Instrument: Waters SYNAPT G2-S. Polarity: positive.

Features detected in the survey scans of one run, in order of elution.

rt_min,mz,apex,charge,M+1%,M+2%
9.42,239.088,8.3e2,-,-,-
9.42,622.465,6.7e2,-,-,-
9.42,402.356,5.7e2,-,-,-
9.42,581.326,4.0e2,-,-,-
9.42,185.889,3.7e2,-,-,-
9.42,221.075,2.7e2,-,-,-
9.42,287.098,2.3e2,-,-,-
9.48,133.064,1.7e3,-,-,-
9.48,445.167,1.6e3,-,-,-
9.48,575.409,8.9e2,-,-,-
9.48,735.522,8.7e2,-,-,-
9.48,317.207,6.8e2,-,-,-
9.48,664.515,5.6e2,-,-,-
9.48,319.261,5.3e2,-,-,-
9.48,351.251,5.2e2,-,-,-
9.48,229.155,5.0e2,-,-,-
9.48,391.280,3.9e2,-,-,-
9.48,350.251,3.7e2,-,-,-
9.48,621.272,3.6e2,-,-,-
9.48,280.962,3.6e2,-,-,-
9.48,284.816,3.5e2,-,-,-
9.48,152.082,3.0e2,-,-,-
9.48,194.130,2.9e2,-,-,-
9.48,308.208,2.9e2,-,-,-
9.48,141.067,2.8e2,-,-,-
9.56,399.307,3.1e3,1,27,-
9.56,383.277,2.7e3,-,-,-
9.56,371.254,1.9e3,-,-,-
9.56,114.066,1.6e3,-,-,-
9.56,427.302,1.6e3,-,-,-
9.56,360.243,1.6e3,-,-,-
9.56,329.229,7.3e2,-,-,-
9.56,343.222,6.2e2,-,-,-
9.56,136.048,6.1e2,-,-,-
9.56,207.111,5.9e2,-,-,-
9.56,104.071,5.4e2,-,-,-
9.56,152.022,5.4e2,-,-,-
9.56,467.293,5.3e2,-,-,-
9.56,846.701,5.2e2,-,-,-
9.56,398.242,5.0e2,-,-,-
9.56,258.821,4.2e2,-,-,-
9.56,136.111,4.2e2,-,-,-
9.56,401.151,4.1e2,-,-,-
9.56,467.303,3.8e2,-,-,-
9.56,286.309,3.1e2,-,-,-
9.56,333.277,2.9e2,-,-,-
9.62,166.084,2.9e3,-,-,-
9.62,184.889,2.7e3,-,-,-
9.62,200.863,1.5e3,1,17,-
9.62,216.837,7.5e2,-,-,-
9.62,215.088,6.7e2,-,-,-
9.62,339.248,6.2e2,-,-,-
9.62,160.096,5.5e2,-,-,-
9.62,437.208,4.1e2,-,-,-
9.62,353.205,3.9e2,-,-,-
9.62,181.071,2.8e2,-,-,-
9.62,231.083,2.5e2,-,-,-
9.68,270.279,3.4e3,-,-,-
9.68,282.279,2.7e3,-,-,-
9.68,236.167,1.0e3,-,-,-
9.68,369.261,9.7e2,-,-,-
9.68,413.288,8.0e2,-,-,-
9.68,515.354,6.2e2,-,-,-
9.68,236.998,5.2e2,-,-,-
9.68,137.071,5.1e2,-,-,-
9.68,135.092,4.1e2,-,-,-
9.68,318.123,4.1e2,-,-,-
9.68,719.537,3.3e2,-,-,-
9.76,668.616,2.6e3,-,-,-
9.76,282.221,2.1e3,-,-,-
9.76,250.178,1.3e3,-,-,-
9.76,353.266,8.0e2,-,-,-
9.76,481.310,7.1e2,-,-,-
9.76,382.314,4.6e2,-,-,-
9.76,165.102,4.3e2,-,-,-
9.76,307.187,3.3e2,-,-,-
9.82,252.876,8.5e2,-,-,-
9.82,220.112,7.3e2,-,-,-
9.82,136.022,5.1e2,-,-,-
9.82,160.098,4.5e2,-,-,-
9.82,153.068,3.9e2,-,-,-
9.82,365.106,3.4e2,-,-,-
9.82,338.107,3.2e2,-,-,-
9.82,388.849,3.0e2,-,-,-
9.82,182.078,3.0e2,-,-,-
9.82,147.092,2.9e2,-,-,-
9.82,175.098,2.8e2,-,-,-
9.82,847.704,2.5e2,-,-,-
9.82,165.139,2.3e2,-,-,-
9.90,545.401,1.9e3,-,-,-
9.90,332.331,1.2e3,1,35,-
9.90,261.131,1.2e3,-,-,-
9.90,501.374,9.0e2,-,-,-
9.90,174.082,7.1e2,-,-,-
9.90,229.068,5.2e2,-,-,-
9.90,436.854,5.1e2,-,-,-
9.90,193.132,4.6e2,-,-,-
9.90,495.331,4.2e2,-,-,-
9.90,201.114,3.8e2,-,-,-
9.90,241.177,3.5e2,-,-,-
9.90,229.105,3.3e2,-,-,-
9.90,262.113,3.2e2,-,-,-
9.95,457.349,3.1e3,-,-,-
9.95,171.149,2.1e3,-,-,-
9.95,637.393,8.5e2,-,-,-
9.95,703.575,7.4e2,-,-,-
9.95,103.076,5.9e2,-,-,-
9.95,473.303,5.9e2,-,-,-
9.95,336.837,5.7e2,-,-,-
9.95,242.847,4.5e2,-,-,-
9.95,284.823,3.7e2,-,-,-
9.95,151.087,3.4e2,-,-,-
9.95,277.105,2.4e2,-,-,-
10.03,171.100,1.5e3,-,-,-
10.03,565.385,1.4e3,-,-,-
10.03,343.132,7.1e2,-,-,-
10.03,262.179,5.0e2,-,-,-
10.03,472.811,4.9e2,-,-,-
10.03,377.209,4.5e2,-,-,-
10.03,255.058,3.9e2,-,-,-
10.03,192.113,3.9e2,-,-,-
10.03,343.172,3.3e2,-,-,-
10.03,339.156,3.2e2,-,-,-
10.03,291.157,2.4e2,-,-,-
10.09,311.126,3.1e3,-,-,-
10.09,466.317,2.1e3,-,-,-
10.09,327.100,1.6e3,-,-,-
10.09,261.110,1.4e3,-,-,-
10.09,182.058,1.3e3,-,-,-
10.09,176.118,6.6e2,-,-,-
10.09,285.130,6.1e2,-,-,-
10.09,465.316,4.8e2,-,-,-
10.09,640.818,3.5e2,-,-,-
10.09,235.131,2.8e2,-,-,-
10.09,172.098,2.8e2,-,-,-
10.09,265.141,2.6e2,-,-,-
10.15,284.295,2.4e3,-,-,-
10.15,271.190,7.4e2,-,-,-
10.15,135.004,7.0e2,-,-,-
10.15,379.112,6.9e2,-,-,-
10.15,650.846,5.3e2,-,-,-
10.15,598.832,3.8e2,-,-,-
10.15,347.130,3.8e2,-,-,-
10.15,172.153,3.7e2,-,-,-
10.15,302.080,3.7e2,-,-,-
10.15,167.118,3.0e2,-,-,-
10.15,361.246,2.7e2,-,-,-
10.15,191.104,2.5e2,-,-,-
10.15,120.081,2.3e2,-,-,-
10.23,109.076,8.1e2,-,-,-
10.23,274.170,7.6e2,-,-,-
10.23,320.863,6.4e2,-,-,-
10.23,289.125,6.3e2,-,-,-
10.23,610.183,5.6e2,-,-,-
10.23,305.157,5.1e2,-,-,-
10.23,429.317,4.6e2,-,-,-
10.23,385.232,4.5e2,-,-,-
10.23,100.076,3.6e2,-,-,-
10.23,400.216,3.4e2,-,-,-
10.23,178.099,2.9e2,-,-,-
10.29,495.338,2.7e3,2,49,-
10.29,383.311,2.6e3,-,-,-
10.29,427.339,1.4e3,-,-,-
10.29,301.163,9.8e2,-,-,-
10.29,268.849,6.4e2,-,-,-
10.29,216.128,6.4e2,-,-,-
10.29,149.083,5.7e2,-,-,-
10.29,180.114,5.6e2,-,-,-
10.29,691.494,4.9e2,-,-,-
10.29,421.147,4.4e2,-,-,-
10.29,817.664,4.3e2,-,-,-
10.29,190.134,3.6e2,-,-,-
10.29,666.821,3.6e2,-,-,-
10.29,231.146,2.8e2,-,-,-
10.29,244.123,2.6e2,-,-,-
10.37,349.270,7.5e2,-,-,-
10.37,245.134,3.8e2,-,-,-
10.37,241.175,3.7e2,-,-,-
10.37,682.798,3.2e2,-,-,-
10.37,180.102,3.2e2,-,-,-
10.37,313.163,3.1e2,-,-,-
10.43,498.899,5.9e2,-,-,-
10.43,373.219,5.9e2,-,-,-
10.43,359.205,4.6e2,-,-,-
10.43,354.894,4.3e2,-,-,-
10.43,290.075,3.8e2,-,-,-
10.43,761.585,3.7e2,-,-,-
10.43,179.118,3.4e2,-,-,-
10.43,493.348,2.8e2,-,-,-
10.43,327.251,2.6e2,-,-,-
10.50,524.357,3.2e3,-,-,-
10.50,257.136,1.5e3,-,-,-
10.50,361.146,1.4e3,-,-,-
10.50,375.214,1.4e3,-,-,-
10.50,315.177,1.1e3,-,-,-
10.50,201.110,6.6e2,-,-,-
10.50,226.159,5.7e2,-,-,-
10.50,540.799,3.5e2,-,-,-
10.50,274.096,3.4e2,-,-,-
10.50,792.764,3.4e2,-,-,-
